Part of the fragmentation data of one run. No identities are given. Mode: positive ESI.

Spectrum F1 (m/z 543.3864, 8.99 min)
543.384(100%), 540.543(10%), 515.811(9%), 513.430(10%), 511.544(11%), 503.020(10%), 500.441(9%), 500.308(9%), 481.274(10%), 471.306(9%), 428.102(9%), 399.279(9%), 365.200(9%), 360.055(10%), 356.950(8%), 349.267(9%), 339.286(9%), 334.292(9%), 311.296(8%), 281.227(10%), 264.118(9%), 263.243(11%), 240.091(9%), 239.091(9%), 236.880(9%), 209.935(12%), 199.111(8%), 193.087(11%), 184.075(11%), 165.128(8%), 146.982(8%), 142.961(9%), 141.090(12%), 135.087(12%), 133.866(11%), 87.052(11%)

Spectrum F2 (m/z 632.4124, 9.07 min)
632.412(100%), 630.369(7%), 616.042(9%), 605.132(8%), 575.399(8%), 574.360(7%), 572.386(24%), 545.444(8%), 525.509(9%), 521.302(13%), 520.291(10%), 492.328(10%), 460.328(8%), 460.268(18%), 393.872(8%), 390.172(7%), 381.131(10%), 375.178(8%), 356.267(8%), 321.237(8%), 313.265(8%), 313.218(8%), 301.216(13%), 300.784(8%), 293.210(14%), 283.106(8%), 267.102(7%), 265.101(7%), 244.140(9%), 233.141(7%), 209.202(7%), 194.119(7%), 189.147(10%), 169.065(9%), 154.064(9%), 133.067(8%)

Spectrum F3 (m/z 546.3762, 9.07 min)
546.372(100%), 543.296(25%), 533.417(14%), 503.323(15%), 489.312(15%), 487.278(18%), 435.258(14%), 434.259(33%), 433.102(18%), 419.321(16%), 378.228(24%), 377.253(15%), 365.105(16%), 329.162(19%), 321.130(17%), 304.157(16%), 302.146(17%), 289.109(20%), 267.157(16%), 266.128(17%), 237.005(20%), 217.133(14%), 211.207(17%), 207.071(14%), 204.181(15%), 184.078(19%), 178.142(16%), 165.098(14%), 160.911(16%), 153.091(14%), 137.140(16%), 137.079(18%), 121.052(15%), 111.090(16%), 98.112(21%), 97.072(18%)

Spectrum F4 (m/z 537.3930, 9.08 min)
537.393(100%), 499.255(5%), 495.411(5%), 476.235(5%), 448.320(6%), 432.795(5%), 429.057(5%), 419.138(6%), 376.261(5%), 376.211(5%), 367.189(6%), 324.261(6%), 313.267(5%), 301.981(5%), 294.140(5%), 285.010(7%), 283.201(5%), 282.292(5%), 281.294(5%), 256.260(7%), 254.922(5%), 244.096(6%), 242.857(5%), 239.238(5%), 239.149(5%), 222.079(6%), 221.120(5%), 212.060(6%), 208.142(5%), 205.184(5%), 184.085(6%), 178.033(7%), 162.919(5%), 151.017(7%), 148.008(5%), 85.869(6%)

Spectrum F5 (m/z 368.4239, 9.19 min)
368.426(100%), 365.229(12%), 325.327(13%), 324.322(26%), 298.780(18%), 294.866(16%), 293.291(12%), 284.091(17%), 275.239(11%), 268.259(10%), 259.096(17%), 251.152(7%), 197.121(15%), 197.065(9%), 184.892(9%), 183.186(15%), 182.954(8%), 163.111(15%), 124.092(18%), 121.106(17%), 85.115(14%)

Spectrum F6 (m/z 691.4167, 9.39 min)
691.414(100%), 679.543(6%), 679.480(7%), 625.257(6%), 608.196(7%), 592.953(8%), 553.425(7%), 535.332(7%), 505.330(12%), 446.172(8%), 440.383(6%), 429.279(6%), 428.274(6%), 417.000(7%), 358.755(6%), 354.079(10%), 351.324(7%), 342.762(6%), 327.138(12%), 326.926(6%), 297.171(6%), 291.873(7%), 286.078(8%), 281.124(7%), 239.127(6%), 218.094(9%), 216.925(6%), 215.128(7%), 203.119(6%), 197.124(9%), 184.887(11%), 184.076(15%), 175.136(7%), 153.093(6%), 117.100(7%), 108.095(8%)

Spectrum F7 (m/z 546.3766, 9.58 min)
546.373(100%), 544.431(14%), 544.357(28%), 543.420(46%), 493.281(10%), 489.314(11%), 488.287(12%), 437.209(17%), 434.247(20%), 432.227(15%), 430.247(10%), 377.187(13%), 360.177(19%), 325.089(21%), 319.106(11%), 302.099(10%), 269.107(11%), 266.144(10%), 265.205(9%), 263.082(9%), 258.137(10%), 247.205(9%), 230.894(10%), 223.099(10%), 201.074(10%), 191.052(9%), 185.099(11%), 185.081(11%), 183.071(20%), 181.056(10%), 170.015(11%), 168.159(11%), 167.070(9%), 109.071(11%), 90.984(9%), 87.948(9%)

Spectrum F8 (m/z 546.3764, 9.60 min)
546.375(100%), 544.360(15%), 490.316(14%), 489.309(29%), 481.275(8%), 437.201(14%), 435.257(13%), 434.251(22%), 432.295(9%), 432.234(8%), 407.241(9%), 394.471(9%), 378.188(14%), 377.260(9%), 377.190(10%), 376.183(8%), 360.181(10%), 349.200(8%), 314.171(9%), 276.950(8%), 249.103(8%), 234.947(8%), 225.119(12%), 223.099(10%), 221.105(9%), 209.083(13%), 201.088(12%), 188.158(9%), 183.071(32%), 177.852(8%), 165.057(16%), 163.080(9%), 148.121(9%), 109.113(10%), 103.059(10%), 101.078(11%)

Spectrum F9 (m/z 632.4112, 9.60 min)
632.409(100%), 630.388(14%), 585.490(10%), 573.389(14%), 572.394(17%), 471.090(9%), 460.265(11%), 459.253(10%), 458.308(8%), 436.483(10%), 423.217(9%), 356.069(11%), 355.083(9%), 345.185(8%), 344.184(9%), 324.970(9%), 308.154(8%), 293.164(8%), 291.151(10%), 283.047(10%), 268.980(8%), 234.156(8%), 224.080(9%), 212.096(8%), 211.094(11%), 193.106(11%), 189.130(9%), 175.172(12%), 174.129(9%), 169.052(14%), 159.007(9%), 145.094(9%), 139.081(11%), 117.091(10%), 107.980(11%), 87.050(12%)

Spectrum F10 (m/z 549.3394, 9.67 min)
549.336(100%), 546.376(38%), 490.334(17%), 489.314(25%), 437.215(22%), 386.384(13%), 378.191(20%), 377.192(27%), 376.186(30%), 369.150(17%), 361.192(13%), 349.205(15%), 341.667(13%), 319.117(12%), 318.199(14%), 317.175(38%), 302.984(12%), 244.137(16%), 236.165(13%), 232.137(15%), 209.084(13%), 195.131(12%), 194.133(15%), 191.907(14%), 185.089(16%), 184.075(20%), 183.067(74%), 178.118(12%), 173.084(16%), 165.058(49%), 147.119(13%), 147.037(13%), 138.075(13%), 137.063(30%), 133.094(14%), 109.074(15%)

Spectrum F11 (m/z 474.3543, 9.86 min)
474.355(100%), 472.332(6%), 471.419(4%), 471.327(5%), 460.725(5%), 453.195(5%), 414.309(4%), 413.286(5%), 385.896(5%), 371.978(5%), 369.219(5%), 365.187(14%), 364.232(5%), 362.229(45%), 359.290(4%), 250.104(9%), 232.092(5%), 195.087(6%), 185.087(4%), 171.069(8%), 169.101(5%), 167.088(5%), 165.111(4%), 156.178(4%), 154.059(6%), 153.058(17%), 137.084(5%), 137.019(4%), 132.048(5%), 126.071(5%), 123.051(5%), 121.014(4%), 107.094(6%), 107.059(6%), 97.072(4%), 83.098(6%)

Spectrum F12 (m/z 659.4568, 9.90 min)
659.461(52%), 607.390(42%), 600.428(29%), 599.434(26%), 579.451(12%), 551.326(74%), 547.324(27%), 546.766(15%), 544.352(15%), 495.301(20%), 495.261(100%), 494.526(12%), 470.223(13%), 465.334(12%), 445.270(15%), 439.204(35%), 435.495(12%), 417.308(13%), 417.267(19%), 397.290(12%), 364.216(14%), 361.278(12%), 355.190(12%), 335.303(14%), 334.128(12%), 313.206(11%), 291.231(13%), 271.118(12%), 269.204(11%), 267.075(14%), 265.096(13%), 252.123(13%), 166.090(14%), 162.087(11%), 117.097(14%), 101.091(13%)

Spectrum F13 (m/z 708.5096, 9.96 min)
708.507(17%), 664.542(11%), 664.453(41%), 663.449(100%), 611.756(11%), 610.388(12%), 609.400(17%), 608.395(54%), 607.512(15%), 607.472(12%), 607.388(71%), 552.329(32%), 551.328(81%), 543.565(11%), 506.324(11%), 496.261(15%), 495.261(62%), 485.370(11%), 440.238(12%), 439.201(21%), 430.293(11%), 413.267(20%), 389.300(11%), 383.315(11%), 362.211(12%), 344.173(14%), 332.097(11%), 321.229(15%), 319.226(18%), 311.299(16%), 309.157(11%), 305.140(11%), 292.818(11%), 253.128(16%), 189.081(14%), 184.076(30%)

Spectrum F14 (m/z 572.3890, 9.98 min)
572.388(100%), 512.373(16%), 512.318(7%), 461.343(7%), 461.266(9%), 460.265(34%), 427.005(7%), 413.254(9%), 401.248(7%), 400.249(11%), 385.248(7%), 359.234(7%), 331.308(7%), 331.243(8%), 328.200(7%), 297.130(9%), 289.126(7%), 288.122(18%), 277.110(8%), 266.140(22%), 250.882(9%), 248.129(25%), 246.952(7%), 222.983(8%), 220.135(17%), 202.127(29%), 197.080(7%), 193.151(7%), 193.118(7%), 190.025(7%), 155.089(8%), 148.054(8%), 118.072(9%), 83.977(7%), 69.973(7%), 62.092(7%)

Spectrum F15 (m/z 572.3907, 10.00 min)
572.394(100%), 569.762(17%), 513.366(16%), 512.366(28%), 509.330(15%), 461.294(70%), 460.264(43%), 443.285(18%), 442.347(14%), 414.273(17%), 401.252(20%), 400.249(18%), 388.250(20%), 337.243(15%), 332.144(19%), 331.239(21%), 315.071(14%), 288.160(19%), 283.784(15%), 283.107(15%), 268.157(17%), 267.142(25%), 266.139(49%), 248.124(32%), 247.111(26%), 239.056(17%), 231.112(14%), 218.036(17%), 202.090(14%), 187.045(14%), 162.911(17%), 149.025(15%), 148.163(19%), 136.071(16%), 133.094(15%), 89.068(20%)

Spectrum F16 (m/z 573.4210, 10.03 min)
573.422(100%), 560.393(11%), 517.081(15%), 503.560(11%), 488.358(12%), 461.302(40%), 460.275(15%), 457.280(11%), 453.289(13%), 404.212(12%), 377.261(12%), 360.227(13%), 359.221(20%), 309.171(11%), 295.188(21%), 269.884(11%), 267.141(13%), 266.142(12%), 252.873(12%), 248.135(23%), 248.094(11%), 247.104(13%), 241.073(18%), 240.883(11%), 237.156(11%), 235.027(12%), 230.149(12%), 223.067(11%), 220.101(11%), 219.109(11%), 197.083(12%), 193.092(12%), 187.113(14%), 178.093(20%), 177.092(37%), 167.101(11%)

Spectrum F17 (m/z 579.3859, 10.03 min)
579.383(100%), 577.442(9%), 577.370(27%), 576.404(8%), 505.400(12%), 476.691(11%), 468.260(8%), 467.749(8%), 467.260(14%), 465.426(10%), 421.254(8%), 413.307(9%), 411.337(8%), 401.025(8%), 384.808(9%), 372.082(9%), 342.311(11%), 297.107(8%), 282.172(8%), 281.188(10%), 277.027(10%), 263.199(9%), 242.859(13%), 242.286(8%), 237.183(8%), 236.984(11%), 226.940(10%), 213.081(10%), 205.111(10%), 193.088(18%), 173.090(8%), 148.003(8%), 147.120(10%), 130.918(8%), 109.109(11%), 98.016(9%)

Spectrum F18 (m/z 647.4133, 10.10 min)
647.417(35%), 645.487(100%), 644.556(10%), 644.405(12%), 615.085(12%), 608.266(11%), 571.011(11%), 557.342(10%), 538.337(11%), 535.277(14%), 481.265(19%), 475.363(10%), 475.279(11%), 471.229(10%), 430.272(10%), 404.256(10%), 370.752(10%), 352.156(11%), 337.926(11%), 325.160(10%), 321.283(10%), 306.137(12%), 286.075(10%), 285.118(10%), 280.152(10%), 278.139(11%), 264.270(10%), 263.134(12%), 239.165(10%), 223.099(13%), 190.906(10%), 179.109(11%), 160.095(10%), 127.044(10%), 117.102(13%), 99.089(14%)

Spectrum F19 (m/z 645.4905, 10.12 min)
645.491(100%), 643.470(10%), 643.407(16%), 505.968(9%), 487.340(13%), 481.272(11%), 479.216(12%), 477.347(9%), 469.445(9%), 443.151(11%), 441.040(12%), 424.360(12%), 421.228(13%), 416.469(13%), 415.286(9%), 401.252(10%), 395.377(12%), 390.149(12%), 381.233(11%), 349.197(15%), 343.231(11%), 321.248(9%), 301.216(15%), 299.173(10%), 285.723(11%), 284.811(13%), 281.144(29%), 263.138(13%), 235.161(11%), 206.065(10%), 188.047(9%), 153.182(11%), 113.140(10%), 99.121(12%), 95.094(15%), 91.066(18%)

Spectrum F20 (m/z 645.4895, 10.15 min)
645.492(100%), 643.477(14%), 643.113(12%), 642.498(14%), 620.702(13%), 610.478(12%), 590.517(12%), 575.165(12%), 515.436(14%), 498.385(13%), 476.282(14%), 465.245(12%), 459.360(12%), 429.386(12%), 391.260(10%), 378.315(10%), 369.188(12%), 365.276(11%), 361.312(11%), 345.222(13%), 341.307(12%), 335.257(11%), 284.821(12%), 280.128(10%), 265.211(13%), 226.015(11%), 197.071(14%), 184.887(12%), 162.997(12%), 161.092(15%), 157.133(10%), 156.969(16%), 121.102(12%), 119.094(11%), 117.100(15%), 115.080(10%)

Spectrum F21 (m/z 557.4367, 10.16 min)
557.439(100%), 554.795(3%), 554.377(3%), 543.675(4%), 543.022(3%), 527.441(3%), 527.382(3%), 513.435(3%), 505.112(3%), 501.500(3%), 498.419(3%), 493.656(3%), 482.379(3%), 447.259(3%), 443.312(3%), 399.266(3%), 389.237(3%), 383.135(3%), 357.149(3%), 355.078(3%), 342.240(4%), 333.173(3%), 323.917(3%), 308.709(3%), 303.073(3%), 293.134(3%), 261.042(3%), 247.167(3%), 229.112(3%), 203.003(3%), 196.993(3%), 181.122(3%), 161.142(3%), 137.139(3%), 123.063(3%), 45.040(3%)

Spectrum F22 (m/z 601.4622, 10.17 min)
601.462(100%), 599.487(11%), 599.423(7%), 598.333(9%), 583.431(7%), 581.373(7%), 579.094(7%), 545.410(7%), 540.399(8%), 514.308(7%), 473.855(7%), 472.061(7%), 455.338(7%), 440.375(9%), 410.385(7%), 399.842(7%), 376.171(7%), 365.279(9%), 335.259(9%), 327.188(7%), 321.279(10%), 307.244(10%), 293.179(7%), 276.163(12%), 259.096(7%), 242.852(8%), 231.036(7%), 200.958(8%), 196.098(10%), 190.124(7%), 187.151(7%), 185.117(8%), 179.108(8%), 178.115(7%), 151.014(8%), 124.053(11%)

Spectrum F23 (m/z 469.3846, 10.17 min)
469.385(100%), 467.409(5%), 467.180(4%), 466.539(4%), 466.352(4%), 456.968(5%), 427.308(5%), 427.246(4%), 425.272(4%), 423.184(4%), 415.406(4%), 415.280(4%), 401.888(6%), 353.417(3%), 335.303(4%), 329.165(3%), 303.118(4%), 298.887(4%), 298.258(5%), 271.142(5%), 260.124(5%), 256.113(3%), 224.079(5%), 215.058(4%), 199.080(4%), 184.893(5%), 181.082(5%), 174.150(4%), 173.139(5%), 169.031(3%), 165.100(4%), 154.098(5%), 123.048(5%), 121.108(6%), 110.878(4%), 109.112(5%)

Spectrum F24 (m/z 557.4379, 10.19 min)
557.436(100%), 555.411(5%), 548.479(3%), 539.988(2%), 529.850(2%), 495.342(2%), 481.031(2%), 473.903(2%), 456.548(4%), 447.701(2%), 443.241(2%), 427.674(2%), 423.193(2%), 419.199(3%), 418.035(3%), 392.295(2%), 392.161(2%), 362.927(2%), 357.145(2%), 356.098(2%), 353.234(3%), 337.418(2%), 305.147(2%), 289.170(2%), 284.135(2%), 275.147(2%), 274.794(2%), 263.240(2%), 244.055(2%), 237.112(2%), 231.105(3%), 220.889(2%), 213.098(2%), 164.916(3%), 137.137(3%), 111.119(3%)

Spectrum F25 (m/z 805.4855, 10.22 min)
733.428(11%), 732.417(10%), 731.408(14%), 704.446(11%), 676.352(15%), 675.345(15%), 638.309(11%), 637.287(16%), 620.358(10%), 620.299(15%), 585.439(12%), 583.365(20%), 582.244(18%), 581.231(36%), 564.224(15%), 563.227(32%), 530.297(12%), 528.300(46%), 527.409(10%), 527.294(85%), 473.247(19%), 472.238(21%), 471.295(22%), 471.235(100%), 434.801(10%), 417.182(10%), 416.177(44%), 415.173(91%), 250.198(10%), 205.122(10%), 186.129(10%), 171.081(17%), 163.121(10%), 149.062(18%), 101.067(11%), 45.975(10%)

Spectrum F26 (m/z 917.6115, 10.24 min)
844.542(7%), 750.428(9%), 749.421(12%), 732.424(18%), 731.416(20%), 695.369(8%), 694.373(14%), 693.362(43%), 676.355(12%), 675.352(23%), 639.302(5%), 638.302(14%), 637.296(54%), 620.295(11%), 619.287(21%), 584.360(11%), 583.364(8%), 583.243(6%), 582.239(17%), 581.237(57%), 564.231(5%), 563.223(22%), 530.311(6%), 529.303(7%), 528.301(45%), 527.299(100%), 473.238(8%), 472.310(6%), 472.238(22%), 471.328(7%), 471.236(94%), 417.182(7%), 416.178(18%), 415.173(82%), 323.181(5%), 259.171(12%)

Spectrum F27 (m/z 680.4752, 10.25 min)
678.444(13%), 677.629(12%), 677.419(45%), 676.472(15%), 664.454(27%), 663.445(61%), 620.421(12%), 619.424(12%), 608.389(53%), 607.390(100%), 594.546(13%), 552.335(33%), 551.325(52%), 549.787(16%), 515.354(12%), 514.519(17%), 496.262(20%), 495.266(59%), 493.320(14%), 488.339(13%), 461.359(15%), 439.241(15%), 379.173(19%), 371.122(14%), 341.016(12%), 338.349(19%), 299.299(12%), 292.155(14%), 277.214(12%), 248.131(13%), 245.118(13%), 240.090(15%), 239.090(57%), 237.075(17%), 236.748(13%), 154.088(12%)

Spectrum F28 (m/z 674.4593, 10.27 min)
674.462(100%), 672.455(18%), 671.513(23%), 611.483(15%), 591.391(17%), 563.429(12%), 562.331(13%), 507.375(13%), 478.327(13%), 477.313(18%), 473.302(13%), 461.031(12%), 421.251(25%), 396.863(15%), 391.278(14%), 385.712(12%), 375.189(13%), 348.973(13%), 335.284(23%), 335.218(20%), 323.206(12%), 317.177(12%), 312.180(13%), 295.142(17%), 294.134(28%), 276.126(13%), 253.103(12%), 230.118(13%), 212.060(13%), 208.136(12%), 175.077(15%), 169.050(12%), 153.056(12%), 138.068(12%), 133.089(15%), 123.050(13%)

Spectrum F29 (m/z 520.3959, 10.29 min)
520.397(39%), 517.327(7%), 459.230(7%), 457.324(9%), 429.368(7%), 409.276(17%), 408.274(16%), 391.353(9%), 381.323(9%), 362.268(10%), 344.250(7%), 296.147(12%), 279.136(7%), 278.136(15%), 269.168(9%), 251.151(29%), 250.143(100%), 250.075(9%), 236.173(7%), 232.132(7%), 229.795(7%), 219.102(8%), 209.124(9%), 191.108(25%), 190.123(21%), 179.073(8%), 173.099(8%), 158.091(8%), 155.074(7%), 153.129(7%), 149.100(16%), 147.124(10%), 132.990(10%), 123.120(9%), 121.104(7%), 112.905(7%)

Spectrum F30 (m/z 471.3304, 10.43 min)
469.435(23%), 469.377(78%), 469.323(20%), 468.195(22%), 427.263(21%), 414.199(22%), 402.195(20%), 362.227(100%), 357.156(24%), 351.052(24%), 341.060(37%), 337.775(23%), 331.206(21%), 329.205(21%), 315.232(23%), 304.137(28%), 288.231(53%), 277.175(20%), 271.830(26%), 256.963(22%), 250.110(26%), 241.077(30%), 222.111(25%), 215.180(22%), 206.128(31%), 184.893(42%), 168.009(24%), 163.828(25%), 163.157(22%), 162.912(23%), 145.101(20%), 143.037(25%), 121.113(21%), 95.088(25%), 91.061(32%), 45.017(29%)

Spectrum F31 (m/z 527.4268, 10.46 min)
527.427(100%), 525.841(9%), 525.399(8%), 525.360(9%), 525.303(10%), 524.818(10%), 498.600(9%), 495.750(9%), 486.385(9%), 481.374(11%), 479.378(9%), 467.213(10%), 415.388(9%), 400.326(10%), 395.231(10%), 391.144(9%), 387.167(8%), 377.385(10%), 357.154(12%), 353.808(9%), 327.197(10%), 321.166(9%), 313.898(9%), 301.156(10%), 261.834(10%), 246.157(9%), 208.918(13%), 191.913(10%), 190.903(12%), 185.115(9%), 184.890(18%), 178.015(9%), 151.076(10%), 135.009(13%), 133.092(10%), 109.107(9%)

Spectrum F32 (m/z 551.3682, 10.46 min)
551.363(100%), 549.388(77%), 548.356(51%), 536.522(61%), 535.841(49%), 535.515(48%), 493.243(45%), 486.231(48%), 448.293(48%), 439.856(49%), 415.270(49%), 412.274(48%), 407.192(62%), 390.248(45%), 385.050(57%), 384.127(48%), 380.946(52%), 367.149(63%), 352.825(47%), 343.722(79%), 293.204(56%), 291.216(48%), 283.293(60%), 283.109(66%), 273.157(51%), 251.125(47%), 248.978(59%), 237.107(64%), 219.127(55%), 183.230(65%), 176.068(45%), 163.153(47%), 158.968(57%), 145.090(67%), 132.104(47%)

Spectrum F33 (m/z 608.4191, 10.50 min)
608.424(100%), 606.632(28%), 606.413(29%), 605.457(38%), 605.408(65%), 547.405(19%), 539.333(20%), 496.288(30%), 495.281(21%), 493.275(21%), 481.289(24%), 436.268(23%), 413.157(21%), 377.260(20%), 359.313(24%), 358.921(20%), 357.146(25%), 321.073(20%), 291.232(23%), 282.281(23%), 265.179(25%), 239.054(38%), 226.066(27%), 223.069(20%), 221.048(22%), 219.963(23%), 199.100(47%), 193.060(20%), 184.897(19%), 173.155(20%), 149.062(24%), 147.122(19%), 147.049(20%), 109.111(22%), 87.052(29%), 58.961(19%)

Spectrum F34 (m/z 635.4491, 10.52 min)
635.449(100%), 633.906(9%), 633.433(61%), 632.411(9%), 560.208(8%), 534.083(7%), 525.180(9%), 523.323(14%), 522.373(8%), 521.307(35%), 510.560(14%), 504.282(10%), 482.523(16%), 478.324(8%), 445.274(9%), 429.250(10%), 419.236(10%), 411.194(9%), 398.211(8%), 391.182(9%), 321.358(7%), 302.821(9%), 299.166(9%), 286.129(9%), 285.813(8%), 282.322(8%), 249.081(8%), 242.283(10%), 201.054(7%), 197.074(10%), 177.122(8%), 159.140(8%), 139.865(13%), 112.935(11%), 90.988(8%), 87.065(12%)

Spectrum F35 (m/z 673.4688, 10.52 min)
671.434(31%), 670.574(22%), 670.468(31%), 669.932(21%), 607.452(18%), 603.447(19%), 602.470(30%), 602.429(23%), 577.522(25%), 505.886(25%), 488.322(20%), 429.304(18%), 413.686(19%), 378.342(18%), 367.296(23%), 352.148(18%), 326.944(19%), 293.135(27%), 255.157(23%), 255.068(28%), 242.839(18%), 236.161(22%), 234.074(21%), 217.086(22%), 206.139(22%), 187.113(22%), 186.130(24%), 177.122(19%), 158.164(27%), 158.129(21%), 157.126(100%), 153.081(27%), 145.088(37%), 138.054(18%), 125.073(21%), 118.099(22%)

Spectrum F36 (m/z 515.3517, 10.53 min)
515.351(100%), 513.452(14%), 513.408(12%), 513.335(13%), 475.064(11%), 469.371(13%), 469.306(11%), 461.796(11%), 455.319(10%), 451.288(15%), 419.236(13%), 412.264(13%), 389.305(11%), 378.810(10%), 365.171(10%), 364.175(12%), 363.174(9%), 327.235(12%), 307.101(12%), 301.146(15%), 287.169(11%), 283.259(12%), 252.054(12%), 251.086(11%), 223.093(11%), 219.029(12%), 203.131(14%), 193.201(10%), 190.901(12%), 181.056(13%), 171.922(10%), 148.977(11%), 140.866(11%), 133.009(12%), 91.003(14%), 88.998(12%)

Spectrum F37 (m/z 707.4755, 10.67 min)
707.469(100%), 705.487(22%), 704.521(16%), 704.455(20%), 681.915(13%), 668.598(13%), 664.467(22%), 650.465(16%), 646.467(19%), 625.484(14%), 607.447(13%), 594.405(14%), 552.339(30%), 511.275(13%), 495.293(13%), 495.261(29%), 451.192(14%), 447.265(13%), 435.123(14%), 383.133(16%), 381.174(13%), 374.336(16%), 373.179(13%), 371.161(20%), 360.754(14%), 351.235(15%), 322.282(16%), 318.142(14%), 317.202(13%), 287.142(13%), 284.821(21%), 284.779(15%), 250.190(13%), 207.100(13%), 166.970(13%), 164.922(14%)

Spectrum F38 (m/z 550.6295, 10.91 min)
550.630(100%), 529.871(14%), 511.269(14%), 505.494(17%), 495.355(13%), 490.232(16%), 489.194(13%), 453.251(19%), 437.229(14%), 419.241(13%), 413.291(12%), 408.279(16%), 403.278(13%), 385.147(12%), 382.908(13%), 382.282(17%), 376.246(17%), 355.132(16%), 331.001(12%), 329.008(16%), 327.208(13%), 315.234(19%), 284.820(13%), 243.302(20%), 238.149(14%), 196.866(12%), 175.133(13%), 162.995(14%), 161.027(13%), 158.988(13%), 149.961(13%), 142.941(32%), 139.114(14%), 133.094(18%), 113.102(15%), 89.066(14%)

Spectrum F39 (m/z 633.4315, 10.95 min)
633.434(100%), 631.410(52%), 628.483(16%), 578.354(12%), 577.360(14%), 573.436(11%), 572.998(13%), 524.325(11%), 521.307(28%), 518.211(12%), 517.429(12%), 509.254(17%), 495.279(14%), 476.335(11%), 471.330(17%), 468.558(14%), 435.795(13%), 386.130(13%), 374.913(14%), 373.233(11%), 342.866(11%), 333.160(11%), 329.216(14%), 310.343(14%), 289.255(11%), 282.275(13%), 267.229(13%), 265.140(11%), 262.754(11%), 226.951(11%), 209.089(16%), 162.070(14%), 123.046(11%), 106.974(15%), 98.083(14%), 97.070(11%)

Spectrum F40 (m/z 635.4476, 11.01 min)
635.450(100%), 633.432(89%), 633.162(8%), 603.422(8%), 595.014(7%), 594.713(10%), 590.576(8%), 589.292(7%), 586.501(8%), 579.398(13%), 568.378(8%), 564.400(9%), 524.337(17%), 524.261(8%), 523.323(34%), 522.315(8%), 521.318(23%), 516.335(8%), 499.367(9%), 482.527(9%), 471.350(9%), 465.246(10%), 417.691(8%), 411.198(8%), 409.219(8%), 379.205(8%), 372.254(10%), 366.996(7%), 289.137(8%), 284.830(8%), 268.824(13%), 268.305(17%), 206.899(7%), 197.069(9%), 115.083(10%), 95.123(9%)

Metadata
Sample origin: Mus musculus
Acquired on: maXis
Preparation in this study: Frozen duodenum extracted with methanol-water (7:3); reverse-phase C18 LC-MS on a Bruker maXis impact HD, electrospray positive mode.
Study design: Untargeted metabolomics of duodenum tissue from germ-free and specific-pathogen-free mice to see how the gut microbiota shapes the small-intestine metabolome, including bile acids. Several animals per group, with QC mixes and blanks.
Method: C18 reverse phase, ESI positive, maXis impact HD
Genotype: germ free
Material: duodenum tissue
Extract: methanol-water (7:3)
Study: GF vs. SPF Mouse Duodenum
